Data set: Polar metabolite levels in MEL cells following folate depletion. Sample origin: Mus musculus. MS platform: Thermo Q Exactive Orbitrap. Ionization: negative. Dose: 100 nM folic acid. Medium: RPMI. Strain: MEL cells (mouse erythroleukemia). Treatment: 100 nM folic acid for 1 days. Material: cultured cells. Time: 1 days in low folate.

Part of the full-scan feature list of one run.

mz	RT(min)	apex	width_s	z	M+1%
440.073	13.10	9.1e4	15	-	-
289.011	13.10	5.9e4	9	-	-
601.011	13.10	3.3e4	16	-	-
464.002	13.10	3.1e4	14	-	-
219.533	13.10	3.1e4	9	-	-
376.101	13.10	2.8e4	13	-	-
116.983	13.13	3.9e5	24	-	-
496.990	13.13	3.0e4	27	-	-
127.015	13.13	2.7e4	120	-	-
277.057	13.13	2.7e4	17	-	-
187.062	13.13	2.6e4	125	-	-
244.047	13.15	9.1e4	12	-	-
323.063	13.15	3.7e4	12	-	-
386.931	13.18	5.6e4	13	-	-
239.061	13.18	2.5e4	178	-	-
154.976	13.20	5.5e4	19	-	-
126.056	13.20	2.7e4	30	-	-
383.048	13.20	2.7e4	41	-	-
136.965	13.23	2.7e5	7	-	-
158.994	13.23	4.1e4	31	-	-
142.981	13.23	2.6e4	13	-	-
497.032	13.25	5.6e4	12	-	-
366.516	13.25	3.7e4	25	-	-
312.173	13.25	2.9e4	191	-	-
174.018	13.28	3.6e5	107	-	-
475.050	13.28	1.4e5	13	1	15
361.043	13.28	1.2e5	16	-	-
312.997	13.28	5.1e4	15	-	-
314.909	13.28	3.3e4	16	-	-
176.936	13.30	4.2e4	32	-	-
309.173	13.30	3.5e4	118	-	-
175.017	13.30	3.3e4	16	-	-
240.055	13.30	3.2e4	15	-	-
497.974	13.33	3.8e4	18	-	-
238.871	13.33	3.4e4	25	-	-
220.179	13.33	2.7e4	45	-	-
240.872	13.35	4.9e4	18	-	-
125.900	13.38	1.2e5	15	-	-
207.013	13.38	3.3e4	197	-	-
234.873	13.40	3.0e4	25	-	-
257.968	13.40	2.8e4	58	-	-
226.997	13.43	1.3e5	98	-	-
365.038	13.43	5.7e4	24	-	-
228.994	13.43	5.0e4	65	-	-
288.951	13.43	4.8e4	69	-	-
175.033	13.43	3.8e4	42	-	-
237.872	13.43	3.4e4	30	-	-
205.000	13.43	2.9e4	21	-	-
142.999	13.45	1.1e5	21	-	-
238.890	13.45	3.7e4	55	-	-
206.951	13.45	3.0e4	61	-	-
168.013	13.50	2.7e4	160	-	-
204.914	13.55	5.3e4	60	-	-
238.021	13.58	7.5e4	55	-	-
208.935	13.58	6.9e4	60	-	-
347.027	13.60	1.1e5	27	1	17
537.980	13.60	6.6e4	18	-	-
203.835	13.60	2.5e4	48	-	-
125.901	13.63	1.2e5	27	-	-
223.799	13.63	2.8e4	39	-	-
132.868	13.65	1.4e5	43	-	-
175.017	13.65	3.6e4	28	-	-
136.864	13.70	3.8e4	45	-	-
279.471	13.70	3.0e4	16	-	-
114.937	13.73	5.9e4	9	-	-
145.099	13.75	1.2e5	21	-	-
162.961	13.75	3.1e4	69	-	-
138.988	13.78	4.0e4	267	-	-
254.016	13.80	4.0e5	121	-	-
153.113	13.80	2.5e5	21	-	-
222.916	13.80	1.2e5	61	-	-
205.833	13.80	3.0e4	31	-	-
198.955	13.83	1.5e5	419	-	-
516.969	13.83	5.2e4	21	-	-
320.897	13.83	3.9e4	55	-	-
233.155	13.83	3.3e4	243	-	-
175.032	13.83	3.1e4	47	-	-
328.881	13.83	3.1e4	52	-	-
134.865	13.85	7.3e4	43	-	-
84.009	13.88	5.0e5	13	-	-
298.915	13.93	5.7e4	60	-	-
244.907	13.95	3.1e4	58	-	-
555.992	13.98	2.7e4	19	-	-
228.933	14.00	6.6e4	58	-	-
188.940	14.03	1.1e5	63	-	-
125.900	14.03	9.8e4	12	-	-
262.908	14.03	5.0e4	55	-	-
256.891	14.03	3.3e4	54	-	-
94.993	14.07	3.0e5	10	-	-
210.932	14.10	3.2e4	63	-	-
289.021	14.15	3.0e5	16	1	12
236.954	14.15	3.8e4	42	-	-
94.984	14.15	3.3e4	30	-	-
255.020	14.17	2.9e4	104	-	-
175.017	14.17	2.8e4	15	-	-
103.040	14.20	2.8e4	61	-	-
373.068	14.22	2.9e4	26	-	-
277.984	14.22	2.5e4	16	-	-
117.020	14.25	2.8e5	85	-	-
232.925	14.25	1.9e5	40	-	-
556.976	14.25	1.2e5	15	-	-
174.955	14.25	9.6e4	43	-	-
335.028	14.25	5.3e4	37	-	-
233.925	14.25	3.4e4	29	-	-
236.106	14.25	3.0e4	28	-	-
130.088	14.27	2.1e5	38	-	-
125.900	14.27	1.0e5	10	-	-
211.061	14.27	8.7e4	25	-	-
288.968	14.27	4.8e4	13	-	-
114.937	14.27	4.8e4	44	-	-
279.070	14.27	4.0e4	34	-	-
581.262	14.27	4.0e4	16	-	-
188.021	14.27	3.4e4	22	-	-
269.055	14.27	3.3e4	32	-	-
153.031	14.27	2.5e4	199	-	-
154.948	14.30	1.8e5	52	-	-
295.035	14.30	7.7e4	32	-	-
175.017	14.30	3.7e4	9	-	-
171.090	14.30	2.5e4	23	-	-
369.200	14.32	5.5e5	18	1	13
229.063	14.32	2.8e5	23	1	7
173.958	14.32	1.5e5	46	-	-
236.006	14.32	1.4e5	41	-	-
178.060	14.32	1.1e5	23	-	-
169.099	14.32	7.6e4	219	-	-
565.295	14.32	5.5e4	16	-	-
271.082	14.32	4.9e4	20	-	-
257.088	14.32	4.3e4	28	-	-
175.033	14.32	3.9e4	32	-	-
281.152	14.32	3.4e4	50	-	-
695.445	14.32	3.2e4	10	-	-
385.175	14.32	3.0e4	18	-	-
277.146	14.32	3.0e4	202	-	-
325.167	14.32	2.8e4	73	-	-
227.093	14.32	2.8e4	62	-	-
130.015	14.32	2.7e4	34	-	-
236.101	14.32	2.7e4	19	-	-
347.218	14.34	3.8e5	15	1	12
174.102	14.34	2.4e5	22	1	8
156.078	14.34	2.2e5	18	-	-
521.329	14.34	1.7e5	15	1	24
235.080	14.34	1.4e5	32	-	-
391.182	14.34	9.4e4	22	-	-
182.110	14.34	7.4e4	22	-	-
135.046	14.34	4.6e4	362	-	-
531.337	14.34	4.3e4	13	-	-
293.064	14.34	3.9e4	31	-	-
251.054	14.34	3.6e4	26	-	-
221.155	14.34	2.8e4	187	-	-
158.127	14.34	2.5e4	145	-	-
173.097	14.37	1.1e5	18	-	-
125.901	14.37	1.0e5	30	-	-
385.163	14.37	6.0e4	19	-	-
537.980	14.37	5.5e4	37	-	-
235.122	14.37	4.0e4	38	-	-
543.312	14.37	3.5e4	13	-	-
173.046	14.37	3.3e4	28	-	-
185.119	14.37	3.2e4	64	-	-
182.116	14.37	2.6e4	15	-	-
407.050	14.37	2.5e4	25	-	-
293.177	14.39	4.7e5	512	-	-
173.113	14.39	1.2e5	22	-	-
258.083	14.39	8.9e4	23	-	-
379.208	14.39	8.3e4	18	-	-
251.095	14.39	7.3e4	18	-	-
205.095	14.39	6.3e4	26	-	-
357.226	14.39	6.2e4	16	-	-
407.145	14.39	5.4e4	20	-	-
127.999	14.39	3.6e4	28	-	-
173.180	14.39	3.4e4	22	-	-
208.986	14.39	3.3e4	34	-	-
237.078	14.39	2.7e4	103	-	-
173.167	14.39	2.7e4	19	-	-
475.164	14.39	2.5e4	23	-	-
138.094	14.42	9.1e4	21	-	-
505.981	14.42	6.0e4	12	-	-
190.036	14.42	4.9e4	37	-	-
90.028	14.42	4.0e4	190	-	-
126.020	14.42	3.2e4	123	-	-
175.018	14.42	3.0e4	19	-	-
239.071	14.42	2.7e4	15	-	-
251.016	14.44	7.4e4	34	-	-
252.486	14.44	5.7e4	13	-	-
116.940	14.44	3.2e4	176	-	-
213.085	14.44	2.8e4	26	-	-
174.963	14.44	2.6e4	37	-	-
125.036	14.47	4.7e4	380	-	-
128.036	14.49	4.9e5	9	-	-
301.052	14.49	7.0e4	35	-	-
310.903	14.54	3.6e4	55	-	-
147.067	14.54	3.2e4	155	-	-
401.000	14.54	3.2e4	21	-	-
170.083	14.54	2.5e4	250	-	-
94.978	14.56	3.1e4	73	-	-
199.098	14.56	2.8e4	212	-	-
112.936	14.56	2.7e4	126	-	-
118.051	14.56	2.7e4	179	-	-
96.978	14.59	1.7e5	48	-	-
347.027	14.59	5.4e4	19	-	-
239.141	14.59	4.6e4	374	-	-
235.954	14.61	3.0e5	269	-	-
313.932	14.61	1.4e5	203	-	-
367.054	14.76	3.1e4	36	-	-
121.030	14.79	1.9e5	60	-	-
125.900	14.86	5.8e4	6	-	-
94.993	14.89	3.9e5	37	-	-
196.904	14.89	3.4e4	98	-	-
116.929	14.91	5.1e5	39	-	-
195.907	14.91	1.3e5	80	1	12
117.929	14.91	6.2e4	60	-	-
192.912	14.91	4.7e4	75	-	-
143.916	14.91	2.6e4	38	-	-
238.890	14.94	4.1e4	49	-	-
94.993	14.99	3.4e5	6	-	-
156.944	15.01	2.6e5	97	-	-
272.884	15.01	2.2e5	78	-	-
130.088	15.01	1.8e5	42	-	-
125.901	15.01	5.9e4	10	-	-
273.884	15.01	5.1e4	66	-	-
220.937	15.01	4.0e4	185	-	-
350.862	15.01	3.5e4	84	-	-
257.926	15.01	2.8e4	217	-	-
112.938	15.06	6.0e4	9	-	-
116.960	15.09	1.4e5	195	-	-
125.901	15.19	6.0e4	11	-	-
96.970	15.21	4.0e5	26	-	-
114.937	15.21	3.1e4	148	-	-
95.981	15.26	2.0e5	42	-	-
96.978	15.26	1.5e5	15	-	-
298.915	15.26	5.8e4	187	-	-
276.933	15.31	4.6e4	232	-	-
128.036	15.39	4.1e5	48	-	-
117.020	15.39	2.2e5	15	-	-
125.900	15.41	6.6e4	14	-	-
238.893	15.44	6.3e4	15	-	-
116.929	15.54	4.0e5	9	-	-
96.978	15.54	1.4e5	12	-	-
318.859	15.56	4.6e4	17	-	-
172.918	15.59	3.5e4	235	-	-
96.978	15.61	1.3e5	12	-	-
125.901	15.61	5.6e4	17	-	-
94.984	15.61	2.9e4	44	-	-
94.978	15.61	2.5e4	48	-	-
117.020	15.64	2.2e5	9	-	-
344.855	15.64	2.6e4	195	-	-
96.970	15.71	3.6e5	14	-	-
101.025	15.71	2.3e5	15	-	-
130.088	15.71	1.9e5	29	-	-
74.994	15.71	3.1e4	348	-	-
84.009	15.79	5.1e5	12	-	-
116.929	15.79	3.5e5	12	-	-
121.030	15.79	1.8e5	15	-	-
94.993	15.81	4.2e5	56	-	-
117.020	15.81	2.2e5	18	1	5
96.970	15.84	3.4e5	21	-	-
125.900	15.89	5.5e4	12	-	-
320.897	15.89	4.3e4	196	-	-
96.978	15.94	1.1e5	6	-	-
117.020	16.02	2.2e5	12	-	-
125.901	16.04	4.5e4	17	-	-
256.891	16.07	4.9e4	224	-	-
99.009	16.12	1.6e5	113	-	-
128.036	16.14	4.3e5	36	-	-
116.929	16.14	3.3e5	27	-	-
111.009	16.14	2.6e5	38	-	-
147.030	16.14	2.2e5	154	-	-
84.009	16.17	5.6e5	30	-	-
121.030	16.17	2.0e5	63	-	-
95.980	16.17	2.0e5	77	-	-
96.978	16.17	1.2e5	15	-	-
110.025	16.29	2.1e5	9	-	-
96.978	16.29	1.1e5	12	-	-
125.900	16.29	5.0e4	12	-	-
129.020	16.32	5.3e5	113	-	-
94.993	16.32	5.0e5	24	-	-
117.020	16.34	2.2e5	12	-	-
96.970	16.37	3.3e5	24	-	-
125.900	16.42	4.4e4	17	-	-
128.036	16.64	4.2e5	15	-	-
116.929	16.69	3.5e5	33	-	-
111.009	16.74	2.6e5	236	-	-
101.025	16.74	2.5e5	54	-	-
105.020	16.74	1.6e5	66	-	-
96.978	16.74	1.2e5	24	-	-
128.036	16.87	4.5e5	11	-	-
117.020	16.87	2.2e5	23	-	-
154.960	16.87	8.3e4	133	-	-
125.901	16.87	4.0e4	20	-	-
94.993	16.90	5.5e5	33	-	-
96.970	16.90	3.1e5	11	-	-
96.978	16.92	1.1e5	9	-	-
120.973	16.95	2.0e5	140	-	-
101.025	16.97	2.4e5	17	-	-
296.884	17.07	3.3e4	242	-	-
116.929	17.10	3.7e5	23	-	-
128.036	17.12	4.2e5	18	-	-
392.865	17.12	3.3e4	159	-	-
125.901	17.17	3.8e4	12	-	-
164.940	17.17	3.5e4	221	-	-
117.020	17.22	2.0e5	21	-	-
121.030	17.22	2.0e5	39	-	-
105.020	17.22	1.5e5	45	-	-
84.009	17.27	4.8e5	21	-	-
120.973	17.27	2.2e5	20	-	-
96.978	17.27	1.1e5	39	-	-
96.970	17.30	3.0e5	29	-	-
125.901	17.32	3.9e4	8	-	-
128.036	17.35	3.9e5	9	-	-
75.009	17.37	1.4e5	24	-	-
288.896	17.37	2.7e4	149	-	-
84.009	17.40	5.5e5	30	-	-
116.929	17.40	4.4e5	17	-	-
125.900	17.42	4.2e4	17	-	-
116.929	17.58	4.7e5	11	-	-
117.020	17.58	2.0e5	29	-	-
75.009	17.58	1.3e5	11	-	-
328.926	17.60	2.1e5	207	1	17
406.904	17.60	1.3e5	193	-	-
112.936	17.60	4.2e4	213	-	-
118.009	17.65	2.7e4	122	-	-
414.847	17.65	2.5e4	171	-	-
120.973	17.68	2.4e5	29	-	-
95.980	17.68	1.7e5	54	-	-
410.838	17.68	2.9e4	134	-	-
125.901	17.70	3.8e4	24	-	-
128.036	17.73	4.1e5	35	-	-
116.929	17.75	4.1e5	11	-	-
407.904	17.75	2.8e4	112	-	-
96.970	17.80	2.8e5	14	-	-
116.929	17.90	4.4e5	9	-	-
96.970	17.90	2.9e5	15	-	-
121.030	17.90	1.8e5	14	-	-
154.948	17.90	6.5e4	51	-	-
354.880	17.90	6.2e4	157	-	-
84.009	17.93	4.7e5	23	-	-
250.949	17.93	2.1e5	193	-	-
114.952	17.93	4.5e4	279	-	-
125.900	17.93	3.8e4	6	-	-
116.929	17.98	4.0e5	8	-	-
120.973	17.98	3.0e5	12	-	-
95.980	17.98	1.8e5	24	-	-
105.020	17.98	1.5e5	20	-	-
128.036	18.05	4.1e5	6	-	-
117.020	18.05	1.9e5	8	-	-
314.887	18.05	8.9e4	183	-	-
251.948	18.05	2.6e4	118	-	-
120.973	18.10	2.5e5	8	-	-
99.009	18.10	1.4e5	24	-	-
96.978	18.10	1.1e5	12	-	-
125.900	18.10	3.3e4	12	-	-
117.020	18.13	1.9e5	26	-	-
96.970	18.15	2.9e5	8	-	-
332.898	18.18	3.9e4	159	-	-
116.960	18.20	1.2e5	42	-	-
154.973	18.20	3.3e4	74	-	-
116.929	18.23	4.1e5	18	-	-
172.971	18.23	3.4e5	196	-	-
254.920	18.23	1.1e5	154	-	-
154.960	18.23	1.0e5	101	-	-
376.863	18.23	5.1e4	101	-	-
125.901	18.23	3.1e4	11	-	-
129.020	18.25	4.1e5	55	-	-
128.036	18.28	4.1e5	12	-	-
96.970	18.28	3.0e5	56	-	-
96.978	18.28	9.3e4	9	-	-
86.025	18.28	2.8e4	204	-	-
116.929	18.41	4.1e5	8	-	-
125.901	18.41	3.3e4	11	-	-
156.909	18.48	1.8e5	32	-	-
160.911	18.48	6.4e4	29	-	-
99.009	18.51	1.2e5	9	-	-
158.909	18.51	6.4e4	27	-	-
157.910	18.53	4.5e4	32	-	-
336.870	18.53	3.2e4	157	-	-
294.913	18.53	2.9e4	72	-	-
116.929	18.56	3.5e5	19	-	-
276.902	18.56	3.3e4	51	-	-
146.966	18.61	3.8e5	27	-	-
194.953	18.61	8.7e4	70	-	-
316.895	18.61	4.4e4	20	-	-
382.867	18.63	2.6e4	11	-	-
355.879	18.63	2.5e4	9	-	-
388.866	18.66	3.7e4	6	-	-
300.918	18.66	2.8e4	19	-	-
424.854	18.68	3.0e4	6	-	-
441.848	18.68	2.7e4	6	-	-
99.009	18.71	1.4e5	29	-	-
125.901	18.71	4.6e4	15	-	-
178.976	18.73	6.5e4	13	-	-
662.774	18.73	4.3e4	9	-	-
160.965	18.76	7.6e4	15	-	-
134.048	18.76	7.4e4	220	-	-
735.755	18.76	5.0e4	7	-	-
715.757	18.76	4.0e4	7	-	-
472.852	18.76	3.4e4	9	-	-
874.705	18.76	3.2e4	6	-	-
97.041	18.76	2.7e4	24	-	-
141.067	18.76	2.6e4	48	-	-
156.944	18.78	4.9e5	23	-	-
134.986	18.78	2.1e5	20	-	-
